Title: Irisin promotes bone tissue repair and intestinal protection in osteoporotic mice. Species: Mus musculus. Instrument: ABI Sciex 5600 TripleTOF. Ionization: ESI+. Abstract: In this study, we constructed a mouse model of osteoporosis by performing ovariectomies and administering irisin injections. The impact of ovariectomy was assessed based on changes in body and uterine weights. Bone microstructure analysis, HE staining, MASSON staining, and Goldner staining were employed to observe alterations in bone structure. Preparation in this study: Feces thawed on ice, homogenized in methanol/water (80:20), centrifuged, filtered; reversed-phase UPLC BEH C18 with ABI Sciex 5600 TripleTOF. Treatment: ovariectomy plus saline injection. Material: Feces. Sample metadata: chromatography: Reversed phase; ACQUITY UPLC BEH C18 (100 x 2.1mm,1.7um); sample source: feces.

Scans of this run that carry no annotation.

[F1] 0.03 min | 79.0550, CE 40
m/z 51.024 = 5; 53.039 = 15; 56.966 = 29; 61.011 = 29; 62.019 = 7; 62.991 = 4; 63.999 = 100; 67.511 = 4; 68.978 = 6; 76.516 = 4; 77.039 = 4; 79.055 = 46.

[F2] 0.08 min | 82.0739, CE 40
m/z 54.043 = 3; 55.055 = 3; 56.966 = 100; 71.030 = 12; 79.018 = 3; 80.035 = 3; 80.058 = 17; 82.074 = 24.

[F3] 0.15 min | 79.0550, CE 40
m/z 53.039 = 14; 56.966 = 28; 61.011 = 25; 62.019 = 9; 62.991 = 4; 63.999 = 100; 67.511 = 4; 68.960 = 4; 76.516 = 4; 77.014 = 3; 77.039 = 5; 79.055 = 49.

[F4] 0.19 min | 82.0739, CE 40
m/z 54.043 = 3; 55.055 = 4; 56.966 = 100; 71.030 = 10; 79.018 = 2; 80.035 = 3; 80.058 = 18; 82.074 = 22.

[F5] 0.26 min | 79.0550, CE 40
m/z 51.024 = 3; 53.039 = 15; 56.966 = 28; 61.011 = 31; 62.019 = 10; 62.991 = 3; 63.999 = 100; 67.510 = 4; 68.978 = 5; 76.516 = 3; 77.013 = 2; 77.039 = 4; 79.055 = 47.

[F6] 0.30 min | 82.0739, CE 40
m/z 54.043 = 3; 55.055 = 3; 56.966 = 100; 71.030 = 10; 79.018 = 2; 80.035 = 3; 80.058 = 16; 82.074 = 22.

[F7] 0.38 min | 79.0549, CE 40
m/z 51.024 = 3; 53.039 = 16; 56.966 = 31; 58.505 = 2; 61.011 = 31; 62.019 = 6; 62.991 = 4; 63.999 = 100; 67.510 = 4; 68.980 = 3; 76.516 = 2; 77.013 = 3; 77.039 = 5; 79.055 = 53.

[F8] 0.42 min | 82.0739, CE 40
m/z 54.043 = 3; 55.055 = 3; 56.966 = 100; 71.030 = 10; 79.018 = 3; 80.035 = 2; 80.058 = 17; 82.074 = 22.

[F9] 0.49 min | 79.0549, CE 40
m/z 51.024 = 4; 53.039 = 19; 56.966 = 31; 61.011 = 30; 62.019 = 8; 62.991 = 4; 63.999 = 100; 67.510 = 5; 76.516 = 4; 77.039 = 7; 79.055 = 51.

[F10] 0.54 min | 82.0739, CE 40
m/z 54.043 = 3; 55.055 = 3; 56.965 = 100; 71.030 = 31; 79.018 = 3; 80.035 = 8; 80.058 = 17; 82.074 = 22.

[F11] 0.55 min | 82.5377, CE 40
m/z 53.039 = 2; 54.043 = 3; 55.055 = 15; 56.966 = 10; 62.025 = 5; 71.030 = 100; 72.029 = 5; 80.035 = 30; 80.058 = 18.

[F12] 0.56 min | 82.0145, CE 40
m/z 56.966 = 44; 62.025 = 5; 71.030 = 100; 79.055 = 10; 80.035 = 27; 80.058 = 6; 82.014 = 3.

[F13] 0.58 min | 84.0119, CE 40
m/z 56.050 = 4; 60.959 = 3; 63.023 = 5; 72.029 = 100; 81.034 = 25; 84.012 = 3.

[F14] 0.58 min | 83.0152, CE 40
m/z 62.025 = 6; 71.030 = 100; 72.029 = 15; 80.035 = 27; 81.034 = 4.

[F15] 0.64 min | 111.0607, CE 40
m/z 68.983 = 8; 69.070 = 4; 69.984 = 34; 70.980 = 22; 71.030 = 3; 82.014 = 3; 83.015 = 16; 84.012 = 10; 86.993 = 14; 87.994 = 70; 88.991 = 44; 95.061 = 13; 100.025 = 14; 101.026 = 61; 102.022 = 38; 105.004 = 18; 106.004 = 100; 107.001 = 58.

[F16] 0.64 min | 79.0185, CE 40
m/z 53.039 = 4; 56.966 = 100; 58.505 = 4; 61.012 = 6; 63.998 = 17; 67.511 = 15; 68.008 = 2; 76.027 = 2; 76.516 = 8; 77.013 = 7; 79.022 = 19.

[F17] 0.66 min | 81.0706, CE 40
m/z 56.966 = 100; 79.018 = 3; 79.055 = 11; 81.070 = 13.

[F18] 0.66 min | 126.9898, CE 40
m/z 56.966 = 7; 68.983 = 10; 82.014 = 9; 84.081 = 4; 84.960 = 100; 85.964 = 34; 86.956 = 10; 86.965 = 7; 86.993 = 22; 100.025 = 40; 102.971 = 15; 103.974 = 6; 105.004 = 32; 110.009 = 5; 110.024 = 7; 118.035 = 21; 120.981 = 5; 123.014 = 6.

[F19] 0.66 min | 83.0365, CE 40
m/z 62.024 = 4; 71.030 = 100; 72.029 = 15; 80.035 = 30; 81.034 = 4.

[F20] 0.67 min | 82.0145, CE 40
m/z 56.966 = 22; 62.024 = 5; 71.030 = 100; 80.035 = 30; 82.014 = 4.

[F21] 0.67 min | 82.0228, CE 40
m/z 56.966 = 23; 62.024 = 4; 71.030 = 100; 80.035 = 28.

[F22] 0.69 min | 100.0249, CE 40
m/z 55.055 = 14; 79.055 = 20; 81.071 = 100; 82.074 = 27; 100.025 = 29.

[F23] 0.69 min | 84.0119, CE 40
m/z 56.050 = 3; 56.966 = 3; 60.959 = 4; 63.023 = 5; 72.029 = 100; 81.034 = 28; 84.012 = 5.

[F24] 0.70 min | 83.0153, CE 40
m/z 62.025 = 8; 71.030 = 100; 72.029 = 16; 80.035 = 30; 81.033 = 3.

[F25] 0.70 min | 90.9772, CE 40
m/z 56.966 = 100; 69.993 = 9; 79.018 = 11; 88.024 = 8.

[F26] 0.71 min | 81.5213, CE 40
m/z 53.040 = 3; 56.966 = 70; 62.024 = 6; 71.030 = 100; 79.055 = 9.

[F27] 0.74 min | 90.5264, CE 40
m/z 56.966 = 100; 72.081 = 6; 79.018 = 7; 88.024 = 6.

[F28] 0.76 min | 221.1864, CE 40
m/z 60.082 = 3; 104.108 = 100; 105.111 = 3.

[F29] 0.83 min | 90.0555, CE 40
m/z 56.929 = 8; 56.965 = 40; 72.082 = 17; 90.056 = 100.

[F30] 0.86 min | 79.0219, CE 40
m/z 61.011 = 24; 62.019 = 6; 62.991 = 3; 63.999 = 85; 79.022 = 100.

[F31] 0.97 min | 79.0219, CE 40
m/z 61.011 = 24; 62.019 = 6; 62.991 = 3; 63.999 = 80; 79.022 = 100.

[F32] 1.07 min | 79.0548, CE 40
m/z 61.011 = 29; 62.019 = 7; 62.991 = 4; 63.999 = 100.

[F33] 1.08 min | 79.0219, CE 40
m/z 61.011 = 24; 62.019 = 6; 62.991 = 3; 63.999 = 83; 79.022 = 100.

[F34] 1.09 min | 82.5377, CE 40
m/z 53.039 = 3; 54.043 = 6; 55.055 = 29; 56.966 = 8; 62.024 = 6; 64.010 = 2; 65.994 = 4; 66.998 = 3; 71.030 = 100; 72.029 = 3; 80.035 = 29; 80.058 = 38.

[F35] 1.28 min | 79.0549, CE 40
m/z 61.011 = 29; 62.019 = 7; 62.991 = 4; 63.999 = 100; 79.055 = 2.

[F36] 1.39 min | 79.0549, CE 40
m/z 61.011 = 27; 62.019 = 8; 62.991 = 4; 63.999 = 100; 79.055 = 5.

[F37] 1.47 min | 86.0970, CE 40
m/z 57.058 = 7; 57.910 = 3; 69.070 = 35; 86.097 = 100.

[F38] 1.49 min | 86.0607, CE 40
m/z 57.058 = 11; 69.071 = 80; 86.061 = 100.

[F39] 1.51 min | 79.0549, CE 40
m/z 56.966 = 2; 61.011 = 29; 62.019 = 8; 62.991 = 3; 63.999 = 100; 79.055 = 7.

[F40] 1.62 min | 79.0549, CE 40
m/z 53.039 = 3; 56.966 = 3; 61.011 = 28; 62.019 = 7; 62.991 = 3; 63.999 = 100; 79.055 = 9.

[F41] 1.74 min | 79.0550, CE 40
m/z 53.039 = 4; 56.966 = 3; 61.011 = 29; 62.019 = 7; 62.991 = 3; 63.999 = 100; 79.055 = 10.

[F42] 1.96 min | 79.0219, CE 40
m/z 53.039 = 3; 56.965 = 2; 61.011 = 24; 62.019 = 7; 62.991 = 3; 63.999 = 82; 79.022 = 100.

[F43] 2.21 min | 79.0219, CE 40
m/z 53.039 = 3; 61.011 = 22; 62.019 = 6; 62.991 = 3; 63.999 = 76; 79.022 = 100.

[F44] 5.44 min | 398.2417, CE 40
m/z 67.964 = 1; 81.071 = 1; 93.070 = 1; 95.086 = 1; 107.086 = 1; 109.102 = 1; 119.086 = 1; 184.074 = 1; 313.173 = 1; 398.241 = 100.

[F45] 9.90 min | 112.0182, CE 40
m/z 58.066 = 100; 67.055 = 2; 70.029 = 3; 84.082 = 4; 88.005 = 4; 89.002 = 17; 96.008 = 3; 98.008 = 21; 99.133 = 4; 107.013 = 2.

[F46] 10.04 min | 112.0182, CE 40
m/z 58.066 = 100; 67.055 = 3; 70.030 = 2; 84.081 = 3; 88.005 = 2; 89.002 = 16; 98.008 = 14.

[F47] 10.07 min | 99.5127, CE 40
m/z 53.039 = 3; 55.055 = 100; 71.061 = 3; 81.070 = 4; 83.086 = 3.

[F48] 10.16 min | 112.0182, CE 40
m/z 58.066 = 100; 67.055 = 3; 70.066 = 4; 84.081 = 3; 89.002 = 10; 98.008 = 9.

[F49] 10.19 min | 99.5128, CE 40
m/z 53.039 = 3; 55.055 = 100; 71.061 = 4; 81.070 = 4; 83.086 = 4.

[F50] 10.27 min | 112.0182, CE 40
m/z 58.066 = 100; 67.055 = 3; 84.081 = 3; 89.002 = 6; 98.008 = 6; 99.137 = 4.

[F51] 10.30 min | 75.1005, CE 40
m/z 57.045 = 1; 58.030 = 2; 58.066 = 3; 59.037 = 4; 75.100 = 100.

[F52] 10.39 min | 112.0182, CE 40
m/z 58.066 = 100; 84.081 = 4; 89.002 = 7; 98.008 = 5; 99.138 = 3.

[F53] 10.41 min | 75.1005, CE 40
m/z 58.030 = 1; 58.066 = 3; 59.037 = 2; 75.100 = 100.

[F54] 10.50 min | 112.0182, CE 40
m/z 58.066 = 100; 67.055 = 3; 70.066 = 2; 84.081 = 3; 89.002 = 4; 98.008 = 3.

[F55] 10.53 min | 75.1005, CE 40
m/z 58.030 = 1; 58.066 = 2; 59.037 = 3; 75.100 = 100.

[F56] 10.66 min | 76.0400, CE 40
m/z 56.050 = 4; 58.030 = 12; 58.066 = 68; 59.037 = 100; 76.040 = 76.

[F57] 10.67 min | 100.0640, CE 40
m/z 53.039 = 4; 55.055 = 100; 56.058 = 2; 83.086 = 3.

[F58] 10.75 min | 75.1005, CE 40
m/z 57.046 = 1; 58.030 = 3; 58.066 = 3; 59.037 = 7; 75.100 = 100.

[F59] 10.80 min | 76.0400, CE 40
m/z 56.050 = 3; 58.030 = 11; 58.066 = 69; 59.037 = 100; 70.264 = 3; 76.040 = 77.

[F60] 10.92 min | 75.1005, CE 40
m/z 57.045 = 1; 58.030 = 2; 58.066 = 2; 59.037 = 5; 75.100 = 100.

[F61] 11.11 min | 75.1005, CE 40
m/z 57.045 = 1; 58.030 = 2; 58.066 = 2; 59.037 = 5; 75.100 = 100.

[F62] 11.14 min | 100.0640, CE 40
m/z 53.039 = 3; 55.055 = 100; 83.086 = 4.

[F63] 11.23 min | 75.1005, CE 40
m/z 57.045 = 1; 58.030 = 2; 58.066 = 3; 59.037 = 6; 75.100 = 100.

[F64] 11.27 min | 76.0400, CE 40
m/z 56.050 = 3; 58.030 = 10; 58.066 = 64; 59.037 = 100; 76.040 = 73.

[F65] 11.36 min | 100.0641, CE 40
m/z 53.040 = 5; 55.055 = 100; 69.917 = 2; 83.086 = 3.

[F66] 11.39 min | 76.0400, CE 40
m/z 56.050 = 3; 58.030 = 10; 58.066 = 61; 59.037 = 100; 76.040 = 66.

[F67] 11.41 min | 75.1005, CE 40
m/z 57.045 = 1; 58.030 = 2; 58.066 = 2; 59.037 = 5; 68.081 = 2; 75.100 = 100.

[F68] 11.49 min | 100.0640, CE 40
m/z 53.039 = 3; 55.055 = 100; 83.086 = 4.

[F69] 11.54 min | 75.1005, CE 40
m/z 57.046 = 1; 58.030 = 2; 58.066 = 3; 59.037 = 6; 75.100 = 100.

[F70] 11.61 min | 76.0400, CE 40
m/z 56.050 = 5; 58.030 = 9; 58.066 = 100; 59.037 = 91; 76.040 = 61.

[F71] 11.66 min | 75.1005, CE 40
m/z 58.030 = 1; 58.066 = 3; 59.037 = 3; 67.897 = 2; 75.100 = 100.

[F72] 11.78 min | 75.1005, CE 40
m/z 58.030 = 1; 58.066 = 2; 59.037 = 2; 75.100 = 100.

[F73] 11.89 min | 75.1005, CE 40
m/z 58.030 = 1; 58.066 = 2; 59.037 = 2; 75.100 = 100.

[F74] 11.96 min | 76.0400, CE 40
m/z 56.050 = 4; 58.030 = 9; 58.066 = 87; 59.037 = 100; 76.040 = 68.
